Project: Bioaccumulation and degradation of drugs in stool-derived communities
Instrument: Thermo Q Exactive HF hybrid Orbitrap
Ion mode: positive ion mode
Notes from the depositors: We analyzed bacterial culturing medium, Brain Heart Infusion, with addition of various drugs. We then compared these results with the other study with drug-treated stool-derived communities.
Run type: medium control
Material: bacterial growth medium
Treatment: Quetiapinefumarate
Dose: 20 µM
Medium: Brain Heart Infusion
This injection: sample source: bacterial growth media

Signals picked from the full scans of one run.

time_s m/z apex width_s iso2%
20 144.9821 1.9e8 1 46
20 214.0896 1.3e8 1 4
20 141.9586 1.1e8 2 3
20 287.8888 3.6e7 2 8
20 139.1230 3.3e7 1 -
20 113.9639 3.1e7 2 2
20 103.9558 1.7e7 1 -
20 114.0915 1.7e7 1 -
20 97.9691 1.6e7 2 -
20 121.9663 1.4e7 1 -
20 105.9540 7.4e6 1 -
20 139.9633 6.6e6 2 -
20 123.9645 6.1e6 1 -
21 182.9851 1.2e8 6 15
21 328.9154 2.5e7 3 14
21 159.9692 2.4e7 2 -
21 305.8993 1.4e7 2 12
21 180.9898 7.2e6 7 -
21 118.0864 6.4e6 1 -
21 163.1329 7.5e6 13 -
21 186.9809 6.6e6 6 -
21 139.9879 5.8e6 6 -
21 589.3968 1.6e7 2 9
22 385.2454 5.6e7 2 9
22 110.0202 1.6e7 4 -
22 138.9953 1.1e7 7 -
23 569.4058 8.8e6 2 -
23 459.2404 6.2e6 2 -
24 431.2090 5.0e6 2 11
24 144.9822 2.2e7 2 -
24 331.2843 4.9e6 2 -
25 432.2382 3.2e7 2 -
25 137.1074 1.9e7 2 -
25 415.2116 1.3e7 2 -
25 199.1126 1.1e7 2 -
25 362.2902 9.7e6 2 -
25 390.3214 8.6e6 2 -
25 327.2530 5.8e6 2 -
25 123.0918 2.1e7 2 -
25 109.0763 8.9e7 2 -
25 110.0203 2.6e7 2 -
25 352.0956 1.5e7 2 -
25 461.2947 1.1e7 1 -
25 193.1700 5.9e6 1 -
26 211.1441 1.2e8 2 -
26 197.1285 4.6e7 3 -
26 328.9155 1.8e7 3 13
26 287.8888 1.1e7 2 8
26 102.1280 9.8e6 3 -
26 345.0534 8.5e6 3 -
26 265.0973 8.3e6 2 -
26 84.0812 7.9e6 2 -
26 111.0919 7.7e6 2 -
26 167.1180 7.2e6 3 -
26 180.1019 6.4e6 2 -
26 154.9902 5.5e6 6 -
26 305.8994 4.9e6 2 11
26 245.1285 8.1e7 2 1
26 105.0372 1.0e7 5 -
26 284.1394 5.2e6 2 -
27 229.1006 2.2e7 3 -
27 156.1020 9.0e6 4 -
27 144.0478 7.8e6 5 5
27 132.1020 1.3e7 23 -
27 110.0603 1.2e7 1 -
27 152.0707 1.0e7 3 -
27 329.0254 5.2e6 4 -
27 165.1023 1.4e7 2 -
27 153.1023 1.3e7 6 -
28 142.0863 1.1e7 8 -
28 338.0798 7.4e6 5 -
28 144.9822 2.0e7 3 -
28 74.0969 8.2e6 3 -
28 96.0447 7.2e6 2 -
30 125.0711 5.1e6 9 -
30 241.1547 1.2e7 3 -
30 141.9587 1.2e7 5 -
31 93.0372 3.1e7 3 4
31 202.1439 9.8e6 2 -
31 98.5124 5.8e6 5 -
31 139.0867 3.7e7 5 -
31 110.0203 1.0e7 5 -
31 309.0871 5.3e6 2 -
31 96.0447 5.0e6 5 -
32 195.1129 1.4e7 4 -
32 227.1391 1.0e7 4 -
32 181.0972 5.8e6 4 -
32 257.1860 4.8e6 3 -
32 79.0216 3.2e7 1 -
32 86.0605 2.3e7 2 -
32 430.2008 1.4e7 2 3
32 114.0552 7.8e6 3 -
32 384.2130 5.1e6 3 -
33 100.0760 1.1e8 4 -
33 261.1235 1.5e7 2 -
33 80.0249 1.1e7 1 -
33 118.0865 6.8e6 30 -
33 361.0482 5.5e6 2 -
33 219.9726 5.0e7 3 4
33 178.9460 1.7e7 3 -
34 79.0084 1.8e7 1 -
34 287.1966 5.1e6 3 -
34 126.4943 5.0e6 2 -
34 252.1231 5.2e6 3 -
35 258.9554 5.1e6 7 -
35 256.9600 7.1e7 6 -
35 254.9647 4.9e6 6 -
35 79.0216 5.6e9 4 6
35 80.0211 5.3e7 6 -
35 63.9983 3.0e7 7 -
35 144.9879 2.3e7 4 -
36 157.0352 8.8e8 5 10
36 158.0347 1.3e7 5 -
37 80.0250 1.4e8 3 7
37 120.0480 1.1e7 9 -
37 101.0035 5.0e6 3 -
37 81.0175 3.4e8 6 1
38 61.0112 2.6e7 7 -
38 123.0555 1.0e8 4 -
39 79.0216 4.8e9 1 -
40 273.9501 5.8e6 4 -
40 79.0216 3.7e9 3 -
40 110.0603 3.2e7 9 -
40 218.1388 5.9e6 5 -
41 261.1235 2.8e7 3 -
41 199.1078 9.9e6 4 -
41 169.0972 7.6e6 5 -
41 182.1289 6.4e6 8 -
41 167.0816 5.3e6 3 -
42 126.0551 9.3e6 5 -
42 183.1129 6.0e6 7 -
43 155.0816 7.0e6 4 -
43 79.0266 5.6e6 2 -
43 86.0605 3.2e7 2 -
43 146.0812 2.5e7 2 -
44 79.0216 7.9e8 3 -
45 132.1020 1.1e7 7 -
45 102.1280 9.2e6 2 -
45 193.1700 8.7e6 6 -
45 98.0604 7.1e6 3 -
46 80.0250 1.2e7 2 -
46 169.0761 5.0e6 3 -
46 314.2075 1.2e7 7 -
47 179.1543 1.5e7 6 -
47 98.0604 6.9e6 3 -
47 182.9852 2.7e7 15 13
48 80.0251 7.7e6 2 -
48 141.9587 7.3e6 15 -
48 185.0970 5.3e6 3 -
48 140.0707 1.0e7 8 -
48 199.1079 1.6e7 4 -
48 213.1387 7.7e6 6 -
49 74.0969 5.2e6 4 -
49 298.0969 7.1e7 7 4
49 165.1387 2.6e7 6 -
49 191.1543 9.3e6 5 -
49 411.2603 7.0e6 4 -
50 293.1133 7.6e6 3 -
50 185.0921 6.0e6 5 -
50 199.1230 1.1e7 6 -
51 384.1740 1.6e9 4 4
51 96.0436 1.3e7 5 -
52 96.0421 1.6e7 2 -
52 428.1809 5.6e6 4 -
53 228.1344 4.8e7 7 -
53 211.1078 9.0e6 8 -
54 151.1230 3.3e7 7 -
54 81.0175 5.1e6 13 -
55 79.0217 9.0e7 3 -
55 243.1341 8.7e6 5 -
55 185.1074 1.1e7 6 -
55 262.1187 5.8e6 6 -
56 186.0761 5.7e6 6 -
57 79.0217 6.4e7 3 -
57 220.1180 5.9e7 4 1
57 242.0999 5.4e6 4 -
57 183.0916 5.8e6 4 -
59 225.1234 1.3e7 9 -
59 96.0422 1.1e7 4 -
59 96.0441 7.5e6 4 -
59 255.0063 5.6e6 5 -
60 242.1499 6.9e7 9 2
60 199.1078 3.4e7 7 -
60 132.1020 2.3e7 12 -
60 175.1078 1.1e7 5 -
60 264.1319 9.9e6 8 -
61 411.2603 2.0e7 9 3
61 124.0871 7.6e6 14 -
61 74.0969 5.2e6 10 -
62 185.0921 1.2e7 7 -
62 88.1125 5.4e6 17 -
62 124.0395 3.8e7 5 -
62 427.2553 9.4e6 8 -
62 124.0871 7.6e6 4 -
62 276.1344 7.4e6 7 -
63 79.0217 5.8e7 3 -
64 214.1187 1.3e7 6 -
64 227.1027 4.5e7 4 1
64 246.0909 5.6e6 6 -
64 330.2025 1.2e7 12 -
64 102.1280 1.1e7 21 -
64 209.0922 8.5e6 9 -
65 140.0819 8.7e6 7 -
66 196.1697 1.9e7 118 -
66 124.0871 8.4e6 3 -
66 150.0775 7.4e6 6 -
66 195.1493 6.4e6 9 -
66 88.1125 5.9e6 6 -
67 137.1074 2.4e7 3 -
67 229.1184 5.1e6 6 -
68 178.1339 9.9e6 7 -
68 79.0217 4.9e7 5 -
68 170.0813 2.0e7 8 -
68 171.0765 6.1e6 4 -
70 212.1031 6.3e7 7 -
70 137.1074 3.5e7 2 -
70 195.0766 2.4e7 6 -
70 226.1187 1.8e7 7 -
70 184.1082 1.1e7 8 -
71 79.0217 4.1e7 2 -
71 124.0872 8.3e6 3 -
71 245.0956 6.2e7 9 4
71 137.1074 4.1e7 3 -
71 181.0972 8.6e6 9 -
71 290.1534 5.3e6 9 7
73 149.1074 9.4e6 7 -
74 228.1344 9.1e6 9 -
74 198.1853 8.3e6 101 -
74 88.1125 6.4e6 5 -
75 79.0217 4.7e7 2 -
75 276.1344 4.6e7 8 2
75 259.1078 5.6e6 8 -
75 301.1296 4.9e6 9 -
76 79.0217 4.0e7 4 -
76 206.1024 1.6e7 7 2
76 86.0605 1.0e7 5 -
76 147.0765 1.0e7 4 -
76 124.0871 1.0e7 13 -
80 123.0919 3.3e7 7 -
80 183.1129 8.1e6 12 -
80 167.1180 6.4e6 9 -
81 118.0865 7.4e6 25 -
82 79.0217 3.5e7 7 -
82 135.0918 7.8e6 7 -
83 227.1027 2.6e7 5 -
83 427.2555 6.8e6 7 -
84 124.0872 9.9e6 3 -
84 234.0851 4.9e6 7 4
85 158.0813 3.3e7 7 -
86 79.0218 2.4e7 2 -
86 88.1125 7.9e6 3 -
86 212.1031 6.8e7 8 1
89 88.1125 9.2e6 3 -
92 184.0639 3.3e7 8 4
93 245.0956 3.3e7 8 -
93 124.0871 1.2e7 6 -
94 88.1125 1.4e7 7 -
94 226.1187 1.5e7 7 1
95 109.0763 2.1e7 8 -
96 136.0618 2.4e8 2 -
96 79.0217 2.8e7 6 -
96 94.0655 4.8e6 3 -
96 328.1868 9.7e6 6 -
97 243.1341 5.5e7 6 -
97 485.2609 9.7e6 4 4
98 88.1125 6.3e6 4 -
98 136.0618 3.7e8 2 -
98 378.1886 9.6e6 4 3
98 137.0589 6.7e6 6 -
99 194.1653 7.5e6 6 -
99 153.1023 7.0e6 8 -
99 105.0702 3.0e7 7 3
99 122.0966 2.4e7 7 -
99 137.0651 2.0e7 2 -
100 272.1004 1.5e7 2 -
100 219.0799 1.5e7 5 5
100 74.0969 6.0e6 31 -
100 186.0874 5.2e6 4 -
101 137.0458 1.9e8 2 -
102 102.1280 1.4e7 3 -
102 164.0819 3.3e7 4 -
102 206.1024 1.6e7 6 -
102 404.1427 3.7e7 2 2
102 79.0217 2.5e7 4 -
103 102.1280 1.4e7 2 -
103 200.1030 1.0e7 4 -
103 268.1040 5.4e8 5 1
103 250.1047 1.2e7 2 -
103 183.0765 6.9e6 4 -
103 67.0253 6.3e6 4 -
103 269.1013 5.1e6 5 -
103 60.0450 4.9e6 19 -
104 223.1441 5.2e6 3 -
104 381.1630 5.2e6 4 -
104 114.0663 1.3e9 2 -
105 104.1076 6.1e6 2 -
105 79.0217 2.1e7 3 -
105 95.0607 1.8e7 3 -
105 228.1222 7.4e6 3 -
105 83.0608 4.8e6 5 -
105 227.1251 3.3e8 3 -
105 115.0635 1.7e7 3 -
105 102.1281 1.6e7 2 -
105 117.0853 8.7e6 3 -
106 115.0698 6.7e7 2 -
106 114.0689 2.5e7 2 -
106 129.1024 1.5e7 3 -
106 86.0968 1.2e7 4 -
106 114.0719 1.2e7 2 -
106 114.0887 8.7e6 2 -
106 88.1125 8.1e6 8 -
106 99.0920 7.8e6 3 -
106 172.1193 7.6e6 3 -
106 84.0812 9.9e6 4 -
107 214.0897 4.1e7 44 -
107 102.1281 1.6e7 6 -
108 167.0928 9.7e6 4 -
108 113.1638 1.7e7 4 -
108 104.1072 2.6e9 3 -
108 105.1106 1.5e8 4 -
109 167.1180 5.3e6 5 -
110 79.0217 1.1e7 1 -
110 104.1275 8.7e6 2 -
111 409.2447 7.9e6 3 -
111 139.0866 4.8e6 7 -
111 124.0871 1.2e7 12 -
111 88.1125 1.0e7 2 -
112 79.0217 1.5e7 9 6
112 156.0769 4.9e6 2 -
112 140.0819 9.1e6 3 -
112 602.2646 7.8e6 6 7
112 211.1191 7.5e6 3 -
113 194.1653 2.0e7 4 -
113 277.1185 1.4e7 3 -
114 166.0725 1.6e7 3 -
114 358.2702 1.1e7 4 3
114 314.1712 9.0e6 3 2
114 340.1869 6.1e6 6 2
114 88.0761 5.3e6 2 -
114 154.0724 1.5e7 3 -
114 292.1293 1.1e7 3 -
115 156.1132 6.4e6 3 -
115 229.1184 8.4e7 4 1
115 85.1326 4.6e7 3 -
115 457.2296 1.8e7 3 3
115 273.1599 6.1e6 2 -
115 279.1705 2.0e7 3 2
116 174.1126 9.9e6 3 -
116 316.1293 1.9e7 3 -
117 121.0650 9.0e6 3 -
118 376.2233 1.4e7 6 3
118 74.0718 3.8e7 3 -
118 255.1704 1.4e7 3 -
118 183.1129 1.3e7 3 -
118 209.1285 1.0e7 3 -
118 112.0871 7.3e6 1 -
118 126.0663 5.4e6 2 -
118 194.1653 1.4e7 3 -
118 70.0656 1.1e7 1 -
119 344.2546 1.2e7 4 2
119 211.1442 8.3e6 3 -
119 124.0871 7.3e6 5 -
120 130.0976 3.0e8 2 3
120 251.1503 2.7e8 2 1
120 112.0872 3.1e7 2 -
120 70.0656 3.1e7 2 -
120 131.1010 1.6e7 2 -
120 289.1547 9.5e6 2 -
120 496.2769 3.8e7 3 5
120 127.1231 1.7e7 3 -
120 79.0217 1.4e7 7 -
120 84.0812 7.6e6 4 -
120 746.4198 4.9e6 2 -
121 317.1344 1.1e7 7 2
121 237.1234 4.8e6 3 -
121 308.1717 2.1e7 3 1
122 245.1860 1.7e8 3 1
122 112.0508 5.1e7 2 -
122 473.2761 3.2e7 3 4
122 74.0605 2.2e7 1 -
122 342.2389 1.2e7 7 -
122 180.1495 7.5e6 3 -
122 356.2292 6.1e6 2 -
122 197.1285 5.4e6 3 -
123 74.0605 3.1e7 2 -
123 265.1547 8.7e6 3 -
123 318.2176 6.9e6 2 -
123 285.1346 2.6e7 2 -
123 889.4819 1.3e7 5 15
124 237.1346 7.6e6 3 -
125 308.1718 1.5e7 2 -
125 242.1136 8.0e6 2 -
125 279.1704 3.0e7 2 2
125 269.1068 1.7e7 2 3
125 261.0905 1.7e7 3 5
125 330.2388 1.1e7 3 2
125 636.3393 5.7e6 3 9
125 318.1814 5.4e6 3 -
126 505.3023 1.1e7 3 5
126 263.1424 7.3e6 3 5
